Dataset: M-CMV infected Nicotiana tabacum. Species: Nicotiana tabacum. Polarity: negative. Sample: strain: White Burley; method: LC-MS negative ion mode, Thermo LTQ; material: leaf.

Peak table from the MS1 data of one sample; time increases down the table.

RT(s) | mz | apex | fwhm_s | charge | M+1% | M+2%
142 | 445.3 | 6.9e2 | 5 | - | - | -
143 | 250.9 | 1.6e3 | 16 | - | - | -
143 | 413.1 | 5.8e2 | 4 | - | - | -
143 | 90.3 | 2.9e3 | 3 | - | - | -
143 | 160.3 | 1.2e3 | 9 | - | - | -
143 | 282.7 | 8.0e2 | 5 | - | - | -
143 | 567.4 | 5.9e2 | 4 | - | - | -
144 | 368.0 | 4.0e3 | 2 | 1 | 16 | -
144 | 350.1 | 1.4e3 | 2 | - | - | -
144 | 371.1 | 1.2e3 | 3 | - | - | -
144 | 419.2 | 9.2e2 | 3 | - | - | -
144 | 356.3 | 8.0e2 | 3 | - | - | -
144 | 404.2 | 5.7e2 | 10 | - | - | -
144 | 568.4 | 5.7e2 | 6 | - | - | -
144 | 314.3 | 5.5e2 | 4 | - | - | -
145 | 321.2 | 9.7e2 | 6 | - | - | -
145 | 323.0 | 9.6e2 | 3 | - | - | -
145 | 362.1 | 8.7e2 | 3 | - | - | -
145 | 363.2 | 7.0e2 | 7 | - | - | -
145 | 375.2 | 3.1e3 | 2 | - | - | -
145 | 367.1 | 8.6e2 | 4 | - | - | -
145 | 359.2 | 7.9e2 | 3 | - | - | -
145 | 484.1 | 7.6e2 | 6 | - | - | -
145 | 383.3 | 6.7e2 | 2 | - | - | -
145 | 400.3 | 5.6e2 | 18 | - | - | -
146 | 254.5 | 2.1e3 | 37 | - | - | -
146 | 441.3 | 1.5e3 | 4 | 1 | 38 | -
146 | 486.2 | 1.4e3 | 3 | 1 | 50 | 26
146 | 563.3 | 1.0e3 | 12 | 1 | 52 | -
147 | 819.1 | 7.6e2 | 4 | - | - | -
148 | 195.0 | 3.4e3 | 3 | - | - | -
148 | 263.2 | 1.5e3 | 3 | - | - | -
148 | 239.0 | 1.4e3 | 5 | - | - | -
148 | 320.7 | 6.7e2 | 5 | - | - | -
148 | 537.2 | 5.5e2 | 5 | - | - | -
148 | 533.1 | 9.0e2 | 3 | 1 | 33 | -
148 | 476.2 | 7.9e2 | 4 | 1 | 49 | -
148 | 475.3 | 6.0e2 | 3 | - | - | -
148 | 509.4 | 5.4e2 | 5 | - | - | -
149 | 515.1 | 2.2e3 | 2 | 1 | 35 | -
149 | 221.1 | 9.0e2 | 4 | - | - | -
150 | 361.2 | 2.5e3 | 2 | - | - | -
150 | 259.1 | 1.5e3 | 3 | - | - | -
150 | 326.1 | 7.3e2 | 2 | - | - | -
150 | 414.1 | 6.2e2 | 4 | - | - | -
150 | 527.2 | 6.1e2 | 5 | - | - | -
150 | 417.3 | 2.1e3 | 3 | 1 | 44 | -
150 | 416.2 | 9.3e2 | 5 | - | - | -
150 | 365.3 | 7.4e2 | 3 | - | - | -
150 | 636.6 | 6.8e2 | 2 | - | - | -
151 | 250.4 | 2.0e3 | 10 | - | - | -
151 | 503.3 | 5.5e2 | 10 | - | - | -
151 | 521.1 | 1.3e3 | 2 | 1 | 31 | 27
152 | 191.0 | 5.6e3 | 3 | - | - | -
152 | 272.2 | 6.2e2 | 6 | - | - | -
152 | 353.1 | 2.0e3 | 5 | - | - | -
152 | 192.2 | 1.5e3 | 3 | - | - | -
153 | 344.3 | 1.1e3 | 4 | - | - | -
153 | 367.0 | 2.2e3 | 3 | - | - | -
153 | 504.2 | 5.5e2 | 5 | - | - | -
154 | 433.2 | 1.3e3 | 3 | - | - | -
154 | 397.1 | 1.1e3 | 2 | 1 | 36 | 28
154 | 714.5 | 7.3e2 | 4 | 1 | 65 | -
154 | 307.2 | 7.3e2 | 4 | - | - | -
154 | 125.1 | 4.4e3 | 3 | - | - | -
154 | 111.2 | 2.5e3 | 16 | - | - | -
154 | 357.3 | 1.7e3 | 3 | - | - | -
154 | 361.1 | 1.6e3 | 3 | - | - | -
154 | 222.1 | 1.2e3 | 14 | - | - | -
154 | 285.2 | 1.1e3 | 3 | - | - | -
154 | 291.2 | 5.9e2 | 5 | - | - | -
155 | 320.3 | 1.2e3 | 3 | - | - | -
155 | 329.0 | 7.3e2 | 5 | - | - | -
155 | 358.3 | 7.2e2 | 4 | - | - | -
155 | 319.5 | 6.3e2 | 5 | - | - | -
155 | 499.4 | 1.7e3 | 3 | 1 | 33 | -
155 | 272.5 | 9.5e2 | 10 | - | - | -
156 | 420.5 | 5.7e2 | 10 | - | - | -
156 | 90.3 | 3.0e3 | 14 | - | - | -
156 | 405.1 | 2.6e3 | 2 | 1 | 29 | -
156 | 403.2 | 1.4e3 | 3 | 1 | 28 | -
157 | 214.1 | 2.7e3 | 3 | - | - | -
157 | 250.9 | 1.5e3 | 18 | - | - | -
157 | 442.2 | 1.9e3 | 2 | 1 | 34 | -
158 | 263.1 | 1.2e3 | 3 | - | - | -
158 | 429.3 | 7.4e2 | 4 | - | - | -
158 | 342.2 | 8.5e2 | 3 | - | - | -
158 | 419.3 | 7.7e2 | 6 | - | - | -
159 | 375.2 | 4.7e3 | 2 | 1 | 19 | -
159 | 355.0 | 2.8e3 | 3 | - | - | -
159 | 269.1 | 2.8e3 | 3 | 1 | 26 | -
159 | 311.0 | 2.5e3 | 3 | 1 | 19 | -
159 | 463.3 | 2.1e3 | 3 | 1 | 27 | -
159 | 250.3 | 1.6e3 | 9 | - | - | -
159 | 859.3 | 1.3e3 | 2 | - | - | -
159 | 160.1 | 8.8e2 | 3 | - | - | -
159 | 354.1 | 8.6e2 | 3 | - | - | -
159 | 309.3 | 7.2e2 | 2 | - | - | -
159 | 387.1 | 5.9e2 | 6 | - | - | -
160 | 222.4 | 2.0e3 | 5 | - | - | -
